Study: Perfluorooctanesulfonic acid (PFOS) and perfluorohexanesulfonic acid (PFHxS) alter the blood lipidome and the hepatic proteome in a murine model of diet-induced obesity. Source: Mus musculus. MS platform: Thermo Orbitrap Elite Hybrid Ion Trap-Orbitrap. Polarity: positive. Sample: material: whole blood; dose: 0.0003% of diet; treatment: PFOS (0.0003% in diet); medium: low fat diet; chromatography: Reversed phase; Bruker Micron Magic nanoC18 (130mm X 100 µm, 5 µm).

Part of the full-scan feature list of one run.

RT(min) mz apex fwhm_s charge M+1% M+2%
52.71 603.535 1.5e4 56 1 40 -
52.71 530.138 3.1e3 46 - - -
52.71 739.649 2.0e3 79 - - -
52.71 544.908 1.9e3 37 - - -
52.71 656.318 1.9e3 105 - - -
52.71 646.263 1.7e3 24 - - -
52.71 602.729 1.7e3 37 - - -
52.71 588.387 1.6e3 115 - - -
52.71 571.358 1.4e3 72 - - -
52.71 732.609 1.4e3 32 - - -
52.71 1055.296 1.4e3 73 - - -
52.71 815.689 1.3e3 42 - - -
52.71 700.545 1.1e3 46 - - -
52.77 603.105 2.3e3 37 - - -
52.77 507.247 2.2e3 87 - - -
52.77 885.545 2.0e3 76 1 58 -
52.77 912.523 2.0e3 59 - - -
52.77 623.316 1.6e3 97 - - -
52.77 686.200 1.5e3 39 - - -
52.77 598.061 1.1e3 34 - - -
52.77 907.259 1.1e3 27 - - -
52.77 759.637 1.1e3 24 - - -
52.84 459.906 9.1e3 51 - - -
52.84 696.279 6.7e3 32 1 33 -
52.84 528.345 5.1e3 88 - - -
52.84 424.897 3.5e3 67 - - -
52.84 418.880 2.2e3 43 - - -
52.84 522.356 1.6e3 71 - - -
52.84 558.701 1.4e3 38 - - -
52.84 508.125 1.2e3 20 - - -
52.84 860.533 1.1e3 27 - - -
52.87 430.888 4.7e3 20 - - -
52.87 432.885 3.8e3 15 - - -
52.87 477.917 3.5e3 59 - - -
52.87 597.412 2.9e3 67 1 36 -
52.87 704.577 2.2e3 84 - - -
52.87 554.854 1.9e3 50 - - -
52.87 573.377 1.6e3 118 - - -
52.87 650.438 1.6e3 96 - - -
52.87 591.359 1.2e3 33 - - -
52.87 805.263 1.1e3 50 - - -
52.87 745.557 1.1e3 28 - - -
52.90 832.567 1.6e3 87 - - -
52.90 603.063 1.5e3 63 - - -
52.90 838.197 1.3e3 81 - - -
52.90 595.881 1.3e3 44 - - -
52.90 698.296 1.2e3 40 - - -
52.96 1073.307 5.1e3 108 1 81 -
52.96 399.770 2.1e3 67 - - -
52.96 859.530 2.1e3 102 - - -
52.98 1000.286 1.3e4 107 - - -
52.98 781.226 1.3e4 90 - - -
52.98 1002.285 4.4e3 100 - - -
52.98 500.933 3.7e3 50 - - -
52.98 1054.295 1.6e3 76 - - -
52.98 846.062 1.6e3 67 - - -
52.98 984.255 1.4e3 75 - - -
52.98 767.503 1.2e3 62 - - -
52.98 1116.285 1.2e3 39 - - -
52.98 948.221 1.0e3 44 - - -
53.01 924.269 2.2e4 110 - - -
53.01 928.266 4.0e3 101 - - -
53.01 810.526 1.6e3 118 - - -
53.01 1223.344 1.6e3 99 1 67 -
53.01 791.247 1.5e3 103 - - -
53.01 1076.305 1.5e3 75 - - -
53.01 882.579 1.2e3 78 - - -
53.01 1153.280 1.2e3 16 - - -
53.05 672.279 4.9e3 55 1 32 -
53.05 854.246 2.2e3 106 - - -
53.05 559.303 1.9e3 31 - - -
53.05 812.505 1.2e3 78 - - -
53.10 502.329 1.9e4 12 1 26 -
53.10 1001.286 8.2e3 102 - - -
53.10 570.355 3.7e3 72 - - -
53.10 528.345 3.5e3 12 - - -
53.10 686.182 3.4e3 106 1 56 39
53.10 724.954 1.4e3 105 - - -
53.10 699.409 1.4e3 54 - - -
53.10 727.986 1.3e3 51 - - -
53.10 750.500 1.1e3 45 - - -
53.16 926.267 1.5e4 105 - - -
53.16 850.250 1.5e4 96 - - -
53.16 722.474 2.7e3 99 - - -
53.16 1003.284 1.9e3 109 - - -
53.16 581.285 1.6e3 25 - - -
53.16 601.088 1.4e3 28 - - -
53.16 854.552 1.3e3 108 - - -
53.16 1056.296 1.2e3 28 - - -
53.16 792.245 1.1e3 58 - - -
53.18 852.248 7.9e3 102 1 61 -
53.18 766.500 2.3e3 116 - - -
53.18 700.460 2.3e3 123 2 76 -
53.18 702.213 2.2e3 105 - - -
53.18 860.564 2.2e3 105 - - -
53.18 780.023 1.4e3 60 - - -
53.25 768.981 2.4e3 66 - - -
53.25 746.967 2.3e3 118 - - -
53.25 929.264 2.2e3 99 - - -
53.25 882.077 2.2e3 100 - - -
